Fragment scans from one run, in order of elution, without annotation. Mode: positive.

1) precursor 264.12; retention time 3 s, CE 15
BEGIN PEAKS
207.0730 / 100;
167.0816 / 79;
114.0656 / 72;
185.0925 / 68;
246.0943 / 46;
168.0824 / 41;
108.0681 / 38;
83.0096 / 37;
132.0642 / 33;
151.0891 / 28;
169.0603 / 27;
147.0533 / 25;
198.0714 / 25;
138.0686 / 24
END PEAKS

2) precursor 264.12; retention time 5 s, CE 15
BEGIN PEAKS
83.0106 / 100;
167.0801 / 81;
207.0756 / 51;
147.0522 / 48;
246.9975 / 48;
114.0684 / 45;
185.0935 / 45;
109.0763 / 36;
186.9639 / 36;
248.8401 / 35;
168.0844 / 35;
181.0968 / 34;
137.0700 / 33;
173.9600 / 33
END PEAKS

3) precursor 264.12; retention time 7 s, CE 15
BEGIN PEAKS
185.0933 / 100;
207.0716 / 44;
167.0840 / 37;
147.0521 / 33;
137.0706 / 29;
224.9260 / 26;
245.1096 / 23;
121.0404 / 21;
123.0542 / 21;
144.9580 / 21;
83.0111 / 21;
139.0839 / 20;
95.0597 / 18;
108.0597 / 18
END PEAKS

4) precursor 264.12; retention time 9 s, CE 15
BEGIN PEAKS
207.0744 / 100;
167.0817 / 59;
185.0899 / 46;
174.9680 / 39;
168.0834 / 33;
254.0090 / 28;
123.0542 / 26;
197.0958 / 26;
186.0947 / 26;
122.0603 / 25;
166.9868 / 23;
69.0315 / 22;
138.0744 / 22;
145.0070 / 22
END PEAKS

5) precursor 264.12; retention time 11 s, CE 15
BEGIN PEAKS
167.0813 / 100;
185.0927 / 78;
147.0553 / 47;
245.1136 / 40;
134.0819 / 34;
83.0092 / 33;
114.0646 / 31;
134.0737 / 31;
124.0629 / 26;
193.1355 / 26;
138.0782 / 25;
128.9906 / 23;
174.9705 / 23;
249.1070 / 23
END PEAKS

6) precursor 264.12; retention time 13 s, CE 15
BEGIN PEAKS
167.0805 / 100;
207.0717 / 29;
83.0104 / 28;
185.0913 / 26;
120.0676 / 24;
246.0972 / 22;
170.9124 / 20;
207.0771 / 19;
132.9696 / 17;
138.0539 / 17;
168.0786 / 16;
134.8825 / 16;
147.0528 / 16;
138.0736 / 15
END PEAKS

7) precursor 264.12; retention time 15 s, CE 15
BEGIN PEAKS
167.0812 / 100;
207.0733 / 87;
114.0656 / 83;
134.0778 / 71;
185.0897 / 70;
137.0711 / 66;
108.0639 / 59;
83.0106 / 56;
186.9651 / 56;
139.0867 / 51;
123.0549 / 48;
181.0972 / 47;
140.0909 / 45;
209.1319 / 45
END PEAKS

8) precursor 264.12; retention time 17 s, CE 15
BEGIN PEAKS
207.0721 / 100;
167.0808 / 86;
185.0919 / 73;
182.1001 / 58;
215.1003 / 58;
139.0859 / 43;
147.0536 / 38;
132.9612 / 37;
137.0719 / 36;
238.9456 / 36;
128.0747 / 35;
106.9813 / 34;
132.0650 / 33;
184.0624 / 33
END PEAKS

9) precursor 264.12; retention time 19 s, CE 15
BEGIN PEAKS
185.0930 / 100;
137.0719 / 77;
114.0676 / 68;
147.0520 / 64;
245.1137 / 58;
139.0857 / 57;
207.0719 / 56;
197.0906 / 46;
132.0655 / 43;
246.0986 / 42;
123.0544 / 34;
164.9282 / 34;
149.0753 / 32;
138.0797 / 32
END PEAKS

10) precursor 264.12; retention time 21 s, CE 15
BEGIN PEAKS
167.0800 / 100;
207.0748 / 85;
83.0105 / 55;
181.0983 / 52;
147.0521 / 46;
186.0942 / 46;
114.0653 / 46;
137.0688 / 43;
131.0214 / 34;
144.9392 / 33;
123.0549 / 32;
165.0652 / 30;
185.0924 / 26;
188.9299 / 25
END PEAKS

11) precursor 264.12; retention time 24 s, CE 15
BEGIN PEAKS
147.0522 / 100;
167.0802 / 92;
151.0858 / 86;
83.0108 / 81;
207.0770 / 56;
245.1110 / 47;
207.0716 / 44;
240.9296 / 42;
185.0913 / 40;
114.0681 / 35;
165.0641 / 32;
139.0869 / 31;
199.1522 / 31;
204.0886 / 31
END PEAKS

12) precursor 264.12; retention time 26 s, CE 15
BEGIN PEAKS
123.0556 / 100;
83.0096 / 97;
147.0532 / 80;
137.0706 / 79;
207.0741 / 74;
167.0806 / 72;
204.8945 / 59;
227.0612 / 48;
180.9587 / 46;
114.0562 / 45;
174.0814 / 45;
164.9203 / 42;
142.0521 / 41;
200.0897 / 41
END PEAKS

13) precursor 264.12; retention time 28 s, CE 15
BEGIN PEAKS
114.0669 / 100;
167.0839 / 98;
147.0528 / 82;
185.0915 / 63;
132.0647 / 62;
167.0980 / 49;
72.0434 / 42;
146.0600 / 40;
188.9280 / 36;
209.0889 / 34;
138.0775 / 32;
170.9725 / 30;
72.9373 / 29;
68.9661 / 28
END PEAKS

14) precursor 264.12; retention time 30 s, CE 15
BEGIN PEAKS
109.0772 / 100;
185.0919 / 86;
167.0779 / 85;
207.0727 / 83;
138.0788 / 82;
123.0553 / 65;
135.0556 / 65;
167.0818 / 50;
83.0093 / 49;
121.0387 / 49;
147.0542 / 49;
137.0725 / 46;
97.0270 / 44;
247.9511 / 43
END PEAKS

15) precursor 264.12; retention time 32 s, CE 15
BEGIN PEAKS
147.0530 / 100;
185.0951 / 63;
167.0852 / 62;
83.0093 / 61;
167.0796 / 57;
83.0123 / 54;
114.0657 / 48;
168.0843 / 45;
137.0694 / 42;
264.1240 / 42;
181.0968 / 36;
126.0550 / 31;
202.0705 / 31;
55.9344 / 30
END PEAKS

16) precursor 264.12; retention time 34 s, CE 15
BEGIN PEAKS
83.0106 / 100;
208.0806 / 83;
167.0792 / 75;
123.0561 / 71;
176.0787 / 51;
70.0280 / 48;
72.9361 / 46;
164.9203 / 46;
169.9424 / 44;
138.0773 / 40;
209.0936 / 40;
133.0377 / 39;
121.0369 / 39;
186.0943 / 36
END PEAKS

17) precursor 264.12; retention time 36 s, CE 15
BEGIN PEAKS
167.0813 / 100;
185.0928 / 58;
123.0564 / 54;
83.0103 / 52;
245.1154 / 46;
147.0554 / 41;
114.0661 / 39;
109.0746 / 31;
204.9176 / 31;
198.9278 / 29;
246.1159 / 29;
97.0364 / 28;
186.0948 / 25;
197.0917 / 25
END PEAKS

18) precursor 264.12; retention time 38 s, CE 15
BEGIN PEAKS
167.0828 / 100;
138.0794 / 64;
137.0710 / 48;
207.0752 / 38;
123.0558 / 32;
227.0999 / 31;
147.0532 / 29;
90.0547 / 29;
114.0680 / 28;
114.0555 / 24;
119.0617 / 21;
155.0829 / 20;
178.9448 / 20;
132.9582 / 20
END PEAKS

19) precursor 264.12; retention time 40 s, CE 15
BEGIN PEAKS
138.0787 / 100;
167.0817 / 67;
185.0911 / 52;
147.0526 / 46;
207.0731 / 37;
137.0693 / 36;
245.1165 / 32;
124.0581 / 26;
234.9825 / 25;
198.0731 / 23;
245.1001 / 23;
81.0709 / 22;
172.9414 / 22;
138.0715 / 21
END PEAKS

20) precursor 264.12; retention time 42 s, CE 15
BEGIN PEAKS
167.0805 / 100;
185.0917 / 53;
207.0716 / 52;
147.0535 / 46;
83.0068 / 45;
83.0109 / 39;
114.0653 / 30;
246.1167 / 26;
137.0711 / 26;
217.0542 / 25;
207.1147 / 23;
186.0962 / 19;
197.0918 / 19;
177.0013 / 18
END PEAKS

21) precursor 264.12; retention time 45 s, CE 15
BEGIN PEAKS
167.0826 / 100;
147.0535 / 81;
149.0695 / 61;
180.9067 / 59;
181.9505 / 57;
165.0647 / 54;
85.0287 / 51;
132.0656 / 50;
152.0899 / 48;
109.0772 / 41;
132.9549 / 41;
181.0981 / 41;
213.9234 / 37;
236.0011 / 37
END PEAKS

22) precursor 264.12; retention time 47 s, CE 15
BEGIN PEAKS
167.0803 / 100;
186.0999 / 93;
215.1014 / 84;
245.1106 / 80;
109.0760 / 78;
147.0497 / 77;
139.0836 / 76;
114.0636 / 64;
202.9875 / 59;
83.0097 / 58;
170.9147 / 57;
137.0687 / 54;
138.0793 / 48;
132.0760 / 47
END PEAKS

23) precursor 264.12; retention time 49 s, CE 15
BEGIN PEAKS
185.0918 / 100;
83.0101 / 94;
138.0799 / 66;
246.1138 / 57;
197.0960 / 54;
207.0713 / 54;
168.0852 / 48;
137.0685 / 45;
132.9597 / 43;
139.0810 / 41;
167.0822 / 40;
114.0661 / 38;
134.0714 / 37;
110.0853 / 35
END PEAKS

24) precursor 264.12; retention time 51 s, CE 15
BEGIN PEAKS
167.0803 / 100;
137.0746 / 32;
179.0824 / 25;
123.0820 / 24;
123.0540 / 23;
197.0871 / 22;
227.1008 / 22;
138.0778 / 20;
165.0831 / 20;
146.0722 / 19;
114.0662 / 19;
191.0660 / 18;
203.0795 / 18;
173.0907 / 18
END PEAKS

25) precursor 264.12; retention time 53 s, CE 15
BEGIN PEAKS
167.0807 / 100;
139.0857 / 69;
147.0527 / 53;
207.0717 / 48;
83.0092 / 47;
138.0759 / 43;
168.0870 / 35;
174.9691 / 34;
146.0731 / 31;
140.0879 / 30;
207.8729 / 30;
123.0930 / 28;
96.0663 / 25;
97.0737 / 25
END PEAKS

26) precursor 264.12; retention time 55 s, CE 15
BEGIN PEAKS
207.0737 / 100;
147.0554 / 92;
167.0814 / 77;
114.0659 / 74;
245.1115 / 68;
210.0747 / 62;
138.0793 / 53;
185.0899 / 53;
139.0862 / 51;
208.0811 / 45;
165.0639 / 44;
168.0842 / 37;
137.0694 / 35;
150.0752 / 35
END PEAKS

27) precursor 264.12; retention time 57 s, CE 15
BEGIN PEAKS
167.0817 / 100;
207.0733 / 84;
185.0955 / 64;
147.0527 / 53;
83.0095 / 45;
123.0573 / 45;
185.0895 / 44;
144.9582 / 32;
167.0773 / 30;
84.0434 / 29;
137.0737 / 24;
173.0736 / 23;
133.0727 / 22;
148.0546 / 21
END PEAKS

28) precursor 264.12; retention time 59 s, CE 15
BEGIN PEAKS
147.0532 / 100;
123.0554 / 94;
114.0665 / 83;
168.0817 / 48;
185.0893 / 47;
108.0664 / 46;
167.0800 / 46;
114.0536 / 42;
109.0756 / 39;
121.0385 / 36;
118.0235 / 34;
248.1100 / 34;
132.9565 / 33;
167.1110 / 31
END PEAKS

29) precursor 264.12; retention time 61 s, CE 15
BEGIN PEAKS
167.0809 / 100;
137.0694 / 54;
192.8782 / 35;
122.0443 / 31;
123.0165 / 30;
83.0120 / 29;
151.0865 / 27;
192.9902 / 27;
144.0642 / 26;
194.9120 / 26;
147.0544 / 25;
149.0705 / 22;
208.9109 / 20;
163.0862 / 20
END PEAKS

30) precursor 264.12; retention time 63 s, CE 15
BEGIN PEAKS
105.0042 / 100;
167.0811 / 87;
162.9934 / 86;
182.9623 / 85;
218.9838 / 77;
200.9729 / 67;
190.9889 / 63;
68.9826 / 63;
123.0137 / 58;
134.9989 / 57;
116.9877 / 54;
143.0017 / 52;
144.9825 / 51;
132.9980 / 48
END PEAKS

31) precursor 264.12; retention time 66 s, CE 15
BEGIN PEAKS
182.9623 / 100;
105.0036 / 92;
218.9831 / 79;
114.0660 / 63;
86.9926 / 55;
200.9731 / 54;
134.9991 / 47;
132.9973 / 43;
190.9877 / 39;
115.1220 / 38;
123.0141 / 35;
68.9822 / 33;
153.0080 / 31;
167.0805 / 31
END PEAKS

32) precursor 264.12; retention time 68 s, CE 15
BEGIN PEAKS
114.0659 / 100;
264.1177 / 9;
115.0687 / 4
END PEAKS

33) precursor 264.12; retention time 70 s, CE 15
BEGIN PEAKS
114.0660 / 100;
264.1183 / 12;
115.0693 / 4
END PEAKS

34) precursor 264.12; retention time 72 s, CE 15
BEGIN PEAKS
114.0660 / 100;
264.1183 / 14;
115.0690 / 4
END PEAKS

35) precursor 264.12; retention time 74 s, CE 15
BEGIN PEAKS
114.0658 / 100;
132.0765 / 65;
264.1175 / 33;
90.0546 / 21;
115.0685 / 5;
126.0658 / 4;
133.0799 / 3;
246.1077 / 3;
210.0864 / 2
END PEAKS

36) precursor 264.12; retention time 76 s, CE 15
BEGIN PEAKS
132.0764 / 100;
90.0547 / 32;
264.1179 / 24;
114.0662 / 8;
133.0795 / 6
END PEAKS

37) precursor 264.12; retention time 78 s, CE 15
BEGIN PEAKS
132.0765 / 100;
90.0546 / 36;
264.1179 / 20;
133.0796 / 5;
114.0662 / 4
END PEAKS

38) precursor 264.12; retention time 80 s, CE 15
BEGIN PEAKS
132.0765 / 100;
90.0546 / 34;
264.1182 / 19;
133.0800 / 7;
114.0666 / 2
END PEAKS

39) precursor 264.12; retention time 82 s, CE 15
BEGIN PEAKS
132.0764 / 100;
90.0547 / 31;
264.1177 / 20;
133.0798 / 5;
170.0243 / 3;
114.0658 / 3;
204.0974 / 2;
87.0550 / 2
END PEAKS

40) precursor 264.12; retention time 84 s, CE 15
BEGIN PEAKS
132.0765 / 100;
90.0547 / 32;
264.1177 / 19;
114.0657 / 10;
133.0796 / 5;
250.0817 / 3;
245.0947 / 3;
170.0234 / 3;
173.0732 / 3;
172.0692 / 2;
127.0679 / 2
END PEAKS

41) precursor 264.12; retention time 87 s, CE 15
BEGIN PEAKS
114.0658 / 100;
132.0767 / 89;
264.1179 / 37;
90.0547 / 33;
144.9589 / 18;
174.9685 / 15;
173.9600 / 12;
169.9650 / 11;
132.9583 / 10;
150.9673 / 10;
72.9364 / 8;
167.0809 / 7;
250.0787 / 7;
126.9455 / 7
END PEAKS

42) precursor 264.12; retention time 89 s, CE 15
BEGIN PEAKS
114.0659 / 100;
132.0762 / 61;
174.9683 / 31;
90.0547 / 28;
132.9573 / 15;
144.9576 / 15;
173.9613 / 12;
162.9680 / 12;
186.9689 / 11;
185.9601 / 11;
72.9371 / 10;
167.0802 / 10;
264.1230 / 9;
250.0801 / 7
END PEAKS

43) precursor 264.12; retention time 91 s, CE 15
BEGIN PEAKS
114.0659 / 100;
132.0761 / 33;
132.9581 / 26;
264.1183 / 24;
174.9678 / 23;
144.9580 / 16;
173.9613 / 15;
90.0540 / 15;
162.9671 / 12;
186.9694 / 11;
126.9477 / 9;
115.0703 / 8;
156.9600 / 8;
72.9366 / 8
END PEAKS

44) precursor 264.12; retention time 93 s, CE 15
BEGIN PEAKS
114.0661 / 100;
174.9687 / 61;
132.0765 / 59;
132.9574 / 44;
144.9580 / 35;
114.9474 / 30;
173.9601 / 25;
90.0550 / 23;
90.9476 / 23;
168.9573 / 19;
150.9683 / 19;
250.0797 / 19;
186.9685 / 19;
162.9671 / 17
END PEAKS

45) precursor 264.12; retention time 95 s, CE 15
BEGIN PEAKS
114.0662 / 100;
174.9683 / 96;
132.9579 / 72;
132.0755 / 58;
144.9583 / 48;
186.9674 / 44;
173.9606 / 30;
162.9695 / 29;
250.0765 / 29;
114.9481 / 27;
250.0822 / 26;
264.1173 / 24;
90.0543 / 21;
72.9367 / 19
END PEAKS

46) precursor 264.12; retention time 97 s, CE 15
BEGIN PEAKS
114.0667 / 100;
174.9683 / 80;
132.9576 / 67;
250.0798 / 62;
144.9585 / 35;
132.0761 / 28;
150.9682 / 26;
114.9477 / 24;
186.9686 / 24;
208.0663 / 18;
168.9585 / 18;
264.1210 / 16;
72.9371 / 14;
175.9730 / 13
END PEAKS

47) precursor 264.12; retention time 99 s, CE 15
BEGIN PEAKS
114.0661 / 100;
174.9684 / 85;
132.9586 / 73;
144.9571 / 72;
186.9693 / 62;
132.0770 / 44;
114.9468 / 38;
250.0763 / 36;
250.0829 / 32;
162.9692 / 29;
72.9379 / 24;
186.9633 / 21;
185.9600 / 21;
90.0544 / 19
END PEAKS

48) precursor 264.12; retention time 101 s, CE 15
BEGIN PEAKS
174.9682 / 100;
132.9586 / 69;
114.0653 / 63;
186.9672 / 45;
114.9475 / 30;
132.0756 / 27;
144.9577 / 26;
150.9661 / 22;
114.0704 / 20;
128.9631 / 18;
198.9651 / 15;
264.1169 / 13;
250.0792 / 12;
222.9877 / 12
END PEAKS

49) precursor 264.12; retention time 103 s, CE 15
BEGIN PEAKS
114.0662 / 100;
132.9585 / 45;
174.9674 / 40;
186.9683 / 30;
144.9601 / 19;
90.0553 / 13;
150.0531 / 12;
136.9520 / 12;
167.0771 / 12;
72.9361 / 12;
264.1167 / 11;
114.9469 / 11;
210.1140 / 10;
132.0774 / 10
END PEAKS

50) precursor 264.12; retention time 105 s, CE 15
BEGIN PEAKS
132.9578 / 100;
174.9680 / 91;
114.0660 / 82;
132.0776 / 31;
144.9563 / 29;
114.9465 / 28;
185.9592 / 23;
150.9685 / 22;
162.9688 / 20;
90.9482 / 18;
167.0823 / 17;
173.9608 / 15;
72.9366 / 15;
126.9454 / 15
END PEAKS

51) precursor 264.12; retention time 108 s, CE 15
BEGIN PEAKS
132.9580 / 100;
174.9683 / 86;
186.9678 / 79;
114.0662 / 39;
186.9718 / 32;
144.9577 / 31;
168.9579 / 25;
114.9479 / 23;
132.0767 / 23;
150.9703 / 22;
162.9694 / 20;
90.0548 / 17;
116.9637 / 15;
130.9629 / 15
END PEAKS

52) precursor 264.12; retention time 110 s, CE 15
BEGIN PEAKS
132.9582 / 100;
174.9673 / 88;
186.9698 / 45;
114.9461 / 34;
114.0656 / 31;
150.9683 / 30;
102.9470 / 22;
90.9476 / 22;
162.9680 / 22;
264.1168 / 18;
116.9649 / 17;
173.9599 / 16;
204.9764 / 14;
198.9672 / 13
END PEAKS

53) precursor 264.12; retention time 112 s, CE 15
BEGIN PEAKS
174.9682 / 100;
132.9575 / 37;
186.9696 / 36;
114.0666 / 24;
144.9591 / 20;
114.9493 / 14;
150.9673 / 14;
132.0753 / 11;
162.9677 / 11;
156.9593 / 11;
185.9620 / 10;
90.9486 / 9;
145.9601 / 8;
198.9682 / 8
END PEAKS

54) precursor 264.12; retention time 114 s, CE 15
BEGIN PEAKS
174.9686 / 100;
144.9586 / 53;
132.9580 / 45;
114.0667 / 26;
72.9375 / 23;
162.9690 / 19;
90.9475 / 16;
186.9695 / 16;
132.0763 / 15;
126.9489 / 15;
150.9684 / 14;
114.9471 / 14;
167.0813 / 12;
146.9719 / 11
END PEAKS

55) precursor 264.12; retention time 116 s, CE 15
BEGIN PEAKS
174.9692 / 100;
132.9582 / 63;
186.9681 / 41;
144.9586 / 36;
114.0662 / 35;
150.9675 / 27;
168.9591 / 25;
72.9373 / 25;
114.9482 / 23;
264.1175 / 17;
128.9614 / 17;
90.0535 / 15;
132.0753 / 15;
150.9480 / 13
END PEAKS

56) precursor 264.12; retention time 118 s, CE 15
BEGIN PEAKS
174.9680 / 100;
132.9580 / 42;
186.9678 / 26;
144.9577 / 21;
114.0666 / 20;
150.9682 / 18;
114.9472 / 17;
168.9577 / 12;
126.9473 / 9;
72.9373 / 9;
173.9593 / 7;
176.9692 / 7;
69.0322 / 7;
162.9682 / 7
END PEAKS

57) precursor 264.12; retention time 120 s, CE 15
BEGIN PEAKS
174.9691 / 100;
186.9674 / 79;
132.9596 / 50;
150.9681 / 41;
144.9590 / 36;
126.9486 / 36;
114.9480 / 33;
90.9484 / 28;
114.0656 / 26;
173.9625 / 22;
175.9747 / 19;
146.9731 / 18;
204.9790 / 17;
83.0104 / 14
END PEAKS

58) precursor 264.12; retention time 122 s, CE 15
BEGIN PEAKS
174.9693 / 100;
132.9578 / 97;
186.9673 / 47;
114.0675 / 37;
144.9572 / 31;
114.9478 / 29;
72.9371 / 16;
90.0547 / 14;
162.9677 / 13;
167.0796 / 13;
150.9705 / 13;
126.9476 / 11;
123.0525 / 11;
114.0642 / 10
END PEAKS

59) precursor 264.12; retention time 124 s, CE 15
BEGIN PEAKS
186.9689 / 100;
132.9581 / 70;
114.9472 / 65;
174.9706 / 65;
114.0658 / 61;
144.9593 / 61;
174.9651 / 60;
128.9620 / 48;
150.9682 / 37;
167.0790 / 36;
168.9557 / 32;
126.9468 / 22;
192.0619 / 22;
132.0676 / 21
END PEAKS

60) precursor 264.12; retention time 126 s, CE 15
BEGIN PEAKS
174.9679 / 100;
132.9592 / 44;
186.9680 / 38;
114.0656 / 25;
198.9698 / 21;
144.9579 / 19;
126.9469 / 19;
150.9674 / 17;
245.9838 / 17;
128.9631 / 17;
114.9487 / 16;
90.9485 / 15;
55.0172 / 15;
162.9676 / 15
END PEAKS

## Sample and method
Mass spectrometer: Waters SYNAPT G2-S
